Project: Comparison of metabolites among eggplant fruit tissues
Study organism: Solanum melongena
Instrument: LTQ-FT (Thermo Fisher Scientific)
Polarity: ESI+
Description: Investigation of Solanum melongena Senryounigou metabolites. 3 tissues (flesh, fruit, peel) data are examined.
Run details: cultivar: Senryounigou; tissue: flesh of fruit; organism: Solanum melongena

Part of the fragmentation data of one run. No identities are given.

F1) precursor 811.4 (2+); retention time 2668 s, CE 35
308.3 33
456.3 34
666.1 163
667.1 45
671.4 23
680.2 472
681.0 70
681.6 35
722.4 76
723.2 93
727.7 31
728.4 24
736.7 999
737.5 176
738.2 42
788.2 179
789.0 70
793.1 45
793.9 68
994.4 33
995.6 28
1065.5 66
1066.6 56
1164.6 194
1165.7 96
1166.7 46
1221.6 72
1222.7 49
1223.6 22
1358.5 24

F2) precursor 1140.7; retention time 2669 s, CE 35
914.7 23
1010.7 52
1011.6 27
1053.6 36
1081.6 999
1082.7 559
1083.7 190
1084.7 39
1111.5 28
1112.7 23
1121.7 338
1122.7 210
1123.7 79
1124.8 26

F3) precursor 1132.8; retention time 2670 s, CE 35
1043.4 29
1083.6 21
1101.4 999
1102.6 49

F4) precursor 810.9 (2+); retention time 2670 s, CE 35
308.3 40
657.8 30
666.1 217
667.2 47
671.7 30
679.8 421
680.4 250
681.1 151
682.2 23
722.7 167
723.7 59
727.7 73
728.5 27
736.7 999
737.6 209
788.0 127
788.8 138
792.9 43
793.5 33
794.3 24
994.6 59
995.5 22
1065.5 82
1066.6 50
1067.5 20
1164.6 201
1165.6 111
1166.7 28
1221.6 63
1222.6 75
1223.6 24

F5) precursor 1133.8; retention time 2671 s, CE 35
1043.6 29
1044.5 24
1101.5 999
1102.5 483

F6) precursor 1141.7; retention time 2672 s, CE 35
1010.7 34
1011.8 38
1053.7 29
1054.7 26
1081.6 999
1082.7 642
1083.7 249
1084.6 69
1111.6 31
1112.8 25
1121.7 412
1122.7 228
1123.7 100
1124.6 26

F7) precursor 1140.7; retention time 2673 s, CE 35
914.6 20
1010.5 28
1011.6 24
1053.6 49
1054.7 29
1081.6 999
1082.7 586
1083.7 207
1084.6 43
1111.6 35
1121.7 390
1122.7 239
1123.7 72

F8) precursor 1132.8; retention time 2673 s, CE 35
665.2 36
1043.6 57
1101.5 999
1102.6 25

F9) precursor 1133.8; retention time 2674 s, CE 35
1043.4 31
1101.4 999
1102.5 531

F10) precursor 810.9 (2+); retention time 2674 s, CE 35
308.3 38
439.3 23
456.3 22
533.7 24
555.4 22
665.8 112
666.7 102
671.3 32
680.1 660
680.9 51
681.6 35
722.6 191
723.6 39
727.4 42
728.1 61
736.6 999
737.6 160
780.2 31
788.1 162
788.8 57
793.0 53
793.6 50
794.5 33
994.3 40
1065.5 82
1066.5 55
1164.5 163
1165.7 135
1166.7 46
1221.7 115
1222.6 44
1223.6 32
1358.6 24

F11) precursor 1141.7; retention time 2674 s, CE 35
1010.5 46
1011.7 22
1053.8 30
1081.7 999
1082.7 602
1083.6 248
1084.6 71
1111.7 20
1121.7 388
1122.7 243
1123.7 118
1124.6 44

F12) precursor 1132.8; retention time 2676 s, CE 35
665.3 28
1043.5 47
1101.5 999
1102.6 34

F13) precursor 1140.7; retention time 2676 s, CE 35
879.4 23
1010.5 43
1011.6 29
1053.7 41
1054.7 24
1081.0 62
1081.6 999
1082.7 598
1083.7 259
1084.7 80
1111.7 29
1112.8 26
1121.7 414
1122.7 241
1123.7 94
1124.7 27

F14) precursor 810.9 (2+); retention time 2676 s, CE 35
456.3 26
533.5 22
657.4 21
666.0 187
667.1 69
671.3 21
679.8 391
680.5 303
681.5 52
722.6 193
723.5 37
727.8 58
736.7 999
737.6 136
761.4 20
780.4 24
788.2 190
789.1 50
793.4 81
794.4 25
994.5 49
995.6 20
1065.6 83
1066.5 56
1164.5 163
1165.6 124
1166.7 48
1221.6 103
1222.6 48

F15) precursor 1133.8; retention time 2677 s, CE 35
1043.5 27
1044.4 31
1101.5 999
1102.5 542

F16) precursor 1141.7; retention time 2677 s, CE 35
914.5 26
1010.6 41
1011.7 37
1053.7 22
1054.7 28
1081.6 999
1082.6 576
1083.7 262
1084.7 75
1121.7 340
1122.6 227
1123.7 89
1124.7 34

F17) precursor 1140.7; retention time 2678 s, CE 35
914.6 21
1010.5 51
1011.6 23
1053.4 24
1054.7 28
1081.6 999
1082.6 513
1083.7 225
1084.6 66
1111.6 26
1121.7 370
1122.7 220
1123.6 81
1124.6 24

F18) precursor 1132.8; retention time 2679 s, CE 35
665.3 33
1043.4 26
1101.4 999
1102.6 49

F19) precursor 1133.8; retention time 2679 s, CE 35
665.3 28
1043.4 29
1044.6 36
1101.5 999
1102.5 544

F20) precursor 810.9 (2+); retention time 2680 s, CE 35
308.3 45
421.4 23
439.2 30
538.3 31
665.8 126
666.4 63
667.1 31
671.8 21
679.9 529
680.6 321
681.6 38
722.7 180
723.5 50
727.8 48
728.5 27
736.7 999
737.6 216
788.1 163
788.9 43
793.3 106
794.3 36
994.5 34
995.6 21
1065.6 90
1066.5 49
1164.6 207
1165.6 124
1166.6 44
1181.8 22
1221.8 71
1222.7 57

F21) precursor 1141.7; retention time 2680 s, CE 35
1010.6 46
1011.6 28
1053.7 27
1054.6 21
1081.6 999
1082.6 607
1083.6 244
1084.7 60
1111.7 41
1121.7 357
1122.6 266
1123.7 126
1124.7 24

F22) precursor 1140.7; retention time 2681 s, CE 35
1010.6 33
1011.6 23
1053.6 39
1054.7 34
1081.6 999
1082.7 560
1083.6 219
1084.6 68
1111.6 30
1112.7 24
1121.7 396
1122.7 201
1123.7 94
1124.7 35

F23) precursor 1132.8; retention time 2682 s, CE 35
665.3 26
892.5 21
1043.3 26
1101.4 999
1102.6 56

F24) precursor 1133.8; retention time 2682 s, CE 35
665.4 21
1043.4 24
1101.5 999
1102.6 556

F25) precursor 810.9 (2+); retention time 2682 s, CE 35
308.3 31
439.2 25
626.5 23
657.6 23
666.1 176
666.8 30
680.1 573
680.9 122
681.9 32
722.7 166
723.8 37
727.7 29
728.5 49
736.6 999
737.6 214
788.0 124
788.9 81
792.8 25
793.6 55
794.5 30
994.5 47
995.5 25
1065.6 101
1066.7 41
1164.6 208
1165.6 123
1166.7 44
1221.6 126
1222.6 32
1223.7 26

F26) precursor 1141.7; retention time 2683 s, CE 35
1010.5 46
1011.7 23
1053.7 24
1054.7 24
1081.7 999
1082.7 640
1083.6 232
1084.7 87
1111.7 26
1121.6 378
1122.7 256
1123.7 92
1124.7 37

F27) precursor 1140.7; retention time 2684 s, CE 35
1010.6 63
1011.6 24
1053.6 30
1081.6 999
1082.6 452
1083.7 174
1084.8 51
1111.7 43
1121.7 320
1122.7 230
1123.7 67

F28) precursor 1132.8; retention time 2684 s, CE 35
1043.5 45
1101.4 999
1102.5 29

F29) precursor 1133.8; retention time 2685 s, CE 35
665.5 29
1043.5 23
1101.5 999
1102.5 561

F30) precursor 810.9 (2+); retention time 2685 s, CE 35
308.4 49
421.4 32
439.1 41
456.3 62
538.5 47
657.7 31
666.2 295
667.0 64
671.1 43
679.8 530
680.5 656
681.5 91
716.8 35
722.7 296
727.5 56
728.4 103
736.3 919
737.1 999
738.1 66
769.2 33
780.5 64
788.2 299
789.0 105
792.9 45
793.7 144
794.6 34
994.6 103
1065.7 194
1066.5 52
1147.4 33
1164.6 274
1165.6 196
1166.6 63
1181.6 30
1221.6 154
1222.7 96

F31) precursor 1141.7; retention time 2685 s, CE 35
1010.6 47
1011.6 28
1053.7 41
1081.6 999
1082.7 648
1083.7 232
1084.8 53
1111.8 31
1121.7 418
1122.7 255
1123.6 90
1124.7 31

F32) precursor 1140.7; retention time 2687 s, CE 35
1010.6 49
1011.6 35
1053.7 36
1081.6 999
1082.6 573
1083.6 187
1084.6 72
1111.5 29
1121.7 373
1122.7 225
1123.6 85
1124.7 37

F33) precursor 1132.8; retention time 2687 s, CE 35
665.5 26
1043.5 36
1083.8 21
1101.4 999
1102.6 52

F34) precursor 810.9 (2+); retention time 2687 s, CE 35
308.2 31
439.2 26
456.2 37
509.6 26
538.5 40
555.4 27
611.5 22
666.1 274
667.1 73
671.3 26
680.1 951
681.0 174
682.3 24
722.7 217
723.5 45
727.5 73
736.5 999
737.1 724
738.0 88
764.1 24
780.4 25
787.9 167
788.7 197
789.5 24
793.1 162
994.5 90
995.6 25
1065.5 108
1066.6 80
1067.5 43
1164.6 275
1165.5 165
1166.7 66
1221.6 103
1222.6 93
1223.7 44

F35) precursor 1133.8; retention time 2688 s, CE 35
1043.4 32
1101.5 999
1102.5 443

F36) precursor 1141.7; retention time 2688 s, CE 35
1010.5 42
1011.5 26
1053.6 21
1081.7 999
1082.7 599
1083.7 269
1084.7 69
1111.7 21
1121.7 356
1122.7 245
1123.7 99

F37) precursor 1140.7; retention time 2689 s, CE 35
1010.5 31
1011.6 23
1053.6 38
1081.6 999
1082.7 520
1083.7 246
1084.7 62
1111.6 24
1121.7 354
1122.6 217
1123.7 80
1124.6 25

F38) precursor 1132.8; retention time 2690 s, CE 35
665.3 33
1043.6 36
1101.4 999
1102.4 45

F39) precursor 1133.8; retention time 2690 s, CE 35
665.5 24
1043.6 42
1044.5 25
1101.5 999
1102.5 436

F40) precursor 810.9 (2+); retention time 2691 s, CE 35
308.3 28
456.4 29
538.3 29
666.2 137
671.6 23
680.1 586
681.1 165
722.7 175
723.6 22
727.8 60
728.6 28
736.7 999
737.6 213
788.1 114
788.9 77
792.7 23
793.5 72
994.6 32
995.6 21
1065.5 89
1066.5 47
1164.5 203
1165.5 107
1166.5 71
1221.6 88
1222.7 57
